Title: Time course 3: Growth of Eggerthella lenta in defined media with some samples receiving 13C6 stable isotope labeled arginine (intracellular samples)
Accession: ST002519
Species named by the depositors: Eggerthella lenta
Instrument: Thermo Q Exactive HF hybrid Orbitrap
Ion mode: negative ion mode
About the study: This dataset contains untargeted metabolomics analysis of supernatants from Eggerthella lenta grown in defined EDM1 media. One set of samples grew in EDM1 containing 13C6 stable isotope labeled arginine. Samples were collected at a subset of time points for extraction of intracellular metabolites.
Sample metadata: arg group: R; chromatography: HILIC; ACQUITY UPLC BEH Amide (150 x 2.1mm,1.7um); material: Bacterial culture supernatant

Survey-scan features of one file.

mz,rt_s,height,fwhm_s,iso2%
281.064,75,4.6e4,3,-
171.103,75,4.0e4,5,-
98.949,75,3.7e4,9,-
201.150,75,3.4e4,4,-
212.063,75,3.1e4,7,-
82.954,75,3.0e4,8,-
148.943,75,2.8e4,15,-
340.837,75,2.8e4,9,-
190.918,75,2.8e4,6,-
190.921,75,2.7e4,3,-
221.903,75,2.7e4,10,-
162.940,75,2.4e4,4,-
126.056,75,2.2e4,4,-
65.014,75,1.6e4,6,-
187.814,75,1.4e4,5,-
116.905,75,1.4e4,3,-
119.017,76,1.7e5,3,-
171.066,76,1.4e5,4,-
109.030,76,1.1e5,20,-
185.082,76,1.1e5,3,-
187.134,76,7.1e4,5,-
203.937,76,5.7e4,13,-
146.906,76,4.2e4,25,-
197.082,76,4.1e4,3,-
122.033,76,3.9e4,3,-
357.012,76,3.4e4,3,-
211.098,76,3.1e4,3,-
85.030,77,1.7e5,2,-
175.981,77,6.2e4,4,-
103.977,77,5.0e4,5,-
232.764,77,3.2e4,12,-
148.044,77,2.8e4,15,-
237.903,77,2.4e4,7,-
213.937,77,2.4e4,9,-
185.896,77,2.1e4,13,-
150.002,77,2.0e4,7,-
168.989,77,1.8e4,5,-
124.955,77,1.6e4,5,-
391.872,77,1.4e4,6,-
183.898,77,3.1e4,9,-
234.762,77,2.6e4,10,-
101.981,77,2.3e4,4,-
407.169,77,1.7e4,3,-
213.964,77,1.3e4,3,-
297.925,78,5.2e4,9,-
260.916,78,3.7e4,7,-
255.929,78,3.0e4,8,-
239.129,78,2.5e4,4,-
407.826,78,2.2e4,8,-
230.767,78,1.6e4,6,-
229.145,78,1.4e5,4,-
212.135,78,3.4e4,15,-
434.845,78,2.8e4,3,-
271.924,78,2.4e4,7,-
406.848,78,1.8e4,4,-
112.648,79,7.9e4,6,-
335.836,79,5.9e4,7,-
157.051,79,5.0e4,7,-
296.892,79,4.8e4,8,-
404.847,79,3.6e4,9,-
377.034,79,3.3e4,11,-
317.930,79,3.1e4,7,-
335.941,79,1.8e4,7,-
215.129,80,2.0e5,2,-
367.907,80,1.9e5,6,-
212.882,80,1.9e5,7,-
309.901,80,1.8e5,3,-
392.896,80,1.7e5,3,-
238.858,80,1.7e5,9,-
288.900,80,1.7e5,5,-
401.886,80,1.3e5,3,-
154.974,80,1.1e5,3,-
212.911,80,9.3e4,4,-
156.067,80,9.2e4,37,-
398.887,80,9.2e4,3,-
241.914,80,8.8e4,6,-
290.900,80,7.8e4,7,-
479.869,80,6.2e4,3,-
180.973,80,5.8e4,9,-
351.844,80,4.4e4,3,-
430.863,80,4.2e4,5,-
119.054,80,4.1e4,5,-
403.884,80,3.9e4,3,-
273.828,80,3.8e4,5,-
347.889,80,3.7e4,5,-
413.852,80,3.6e4,5,-
342.897,80,3.5e4,5,-
186.002,80,3.3e4,10,-
303.914,80,3.1e4,6,-
231.885,80,2.8e4,4,-
158.991,80,2.6e4,3,-
233.155,80,1.9e4,44,-
264.934,80,2.0e5,4,-
411.855,80,7.9e4,5,-
417.855,80,6.7e4,7,-
485.843,80,6.2e4,4,-
341.899,80,5.8e4,5,-
152.978,80,5.4e4,5,-
127.040,80,5.0e4,4,-
101.934,80,4.8e4,5,-
